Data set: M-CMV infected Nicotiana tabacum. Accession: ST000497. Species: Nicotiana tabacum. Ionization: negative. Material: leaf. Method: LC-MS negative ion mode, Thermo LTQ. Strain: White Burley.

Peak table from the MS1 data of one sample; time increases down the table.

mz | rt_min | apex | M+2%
108.0 | 0.65 | 2.2e4 | -
363.8 | 0.65 | 2.0e4 | -
464.7 | 0.65 | 1.3e4 | -
361.8 | 0.65 | 1.3e4 | -
566.6 | 0.65 | 1.1e4 | -
438.8 | 0.65 | 9.2e3 | -
437.8 | 0.65 | 8.4e3 | -
501.8 | 0.65 | 8.1e3 | -
568.7 | 0.65 | 8.0e3 | -
130.0 | 0.65 | 7.9e3 | -
400.7 | 0.65 | 7.7e3 | -
463.8 | 0.65 | 7.6e3 | -
298.9 | 0.65 | 6.7e3 | -
640.7 | 0.65 | 6.3e3 | -
504.8 | 0.65 | 6.2e3 | -
124.9 | 0.66 | 1.7e5 | -
131.0 | 0.66 | 5.2e4 | -
364.9 | 0.66 | 3.0e4 | -
362.8 | 0.66 | 2.1e4 | -
465.8 | 0.66 | 1.7e4 | -
463.0 | 0.66 | 9.1e3 | -
152.1 | 0.66 | 8.0e3 | -
467.9 | 0.66 | 6.7e3 | -
667.3 | 0.66 | 6.1e3 | -
123.9 | 0.66 | 6.7e5 | -
287.0 | 0.66 | 2.1e4 | -
246.0 | 0.66 | 1.7e4 | -
245.0 | 0.66 | 1.5e4 | -
260.3 | 0.66 | 9.3e3 | -
324.0 | 0.66 | 8.5e3 | -
249.1 | 0.67 | 1.7e5 | 4
145.1 | 0.67 | 1.2e5 | -
248.2 | 0.67 | 2.5e4 | -
285.2 | 0.67 | 1.6e4 | -
268.0 | 0.67 | 1.4e4 | -
510.9 | 0.67 | 6.9e3 | -
449.0 | 0.67 | 6.0e3 | -
186.1 | 0.68 | 7.3e5 | 3
373.2 | 0.68 | 1.2e5 | 8
222.1 | 0.68 | 9.2e4 | -
99.0 | 0.68 | 8.0e4 | -
372.3 | 0.68 | 5.8e4 | -
411.2 | 0.68 | 4.8e4 | 16
332.1 | 0.68 | 4.8e4 | 9
224.1 | 0.68 | 4.2e4 | -
286.0 | 0.68 | 3.2e4 | -
149.1 | 0.68 | 2.9e4 | -
118.1 | 0.68 | 2.9e4 | -
232.1 | 0.68 | 2.8e4 | -
184.2 | 0.68 | 2.5e4 | -
167.1 | 0.68 | 2.4e4 | -
410.2 | 0.68 | 2.1e4 | -
102.1 | 0.68 | 2.0e4 | -
305.1 | 0.68 | 1.9e4 | 22
221.2 | 0.68 | 1.7e4 | -
168.1 | 0.68 | 1.6e4 | -
325.1 | 0.68 | 1.6e4 | 18
370.1 | 0.68 | 1.5e4 | -
371.2 | 0.68 | 1.2e4 | -
104.1 | 0.68 | 1.2e4 | -
409.1 | 0.68 | 9.9e3 | -
166.1 | 0.68 | 8.9e3 | -
433.1 | 0.68 | 8.5e3 | -
233.1 | 0.68 | 8.1e3 | -
369.3 | 0.68 | 7.7e3 | -
636.1 | 0.68 | 7.6e3 | -
378.1 | 0.68 | 6.8e3 | -
381.2 | 0.68 | 6.5e3 | -
598.1 | 0.68 | 6.2e3 | -
185.2 | 0.68 | 1.7e5 | -
133.0 | 0.68 | 1.1e5 | -
366.1 | 0.68 | 6.9e4 | -
123.1 | 0.68 | 5.3e4 | -
215.1 | 0.68 | 3.8e4 | -
404.0 | 0.68 | 2.4e4 | -
217.1 | 0.68 | 1.9e4 | -
365.3 | 0.68 | 1.8e4 | -
341.2 | 0.68 | 1.8e4 | -
83.0 | 0.68 | 1.4e4 | -
173.2 | 0.68 | 1.3e4 | -
117.1 | 0.68 | 1.1e4 | -
122.1 | 0.68 | 1.1e4 | -
148.2 | 0.68 | 8.0e3 | -
360.1 | 0.68 | 7.9e3 | -
342.2 | 0.68 | 7.8e3 | -
230.0 | 0.68 | 7.7e3 | -
396.2 | 0.68 | 7.0e3 | -
270.0 | 0.68 | 6.7e3 | -
183.1 | 0.68 | 6.7e3 | -
272.0 | 0.68 | 6.5e3 | -
434.1 | 0.68 | 6.0e3 | -
179.1 | 0.69 | 4.3e5 | 3
209.0 | 0.69 | 2.9e4 | -
359.0 | 0.69 | 1.7e4 | -
225.1 | 0.69 | 1.6e4 | -
226.0 | 0.69 | 1.5e4 | -
397.0 | 0.69 | 1.0e4 | -
143.1 | 0.69 | 1.0e4 | -
388.1 | 0.69 | 9.2e3 | -
389.0 | 0.69 | 7.5e3 | -
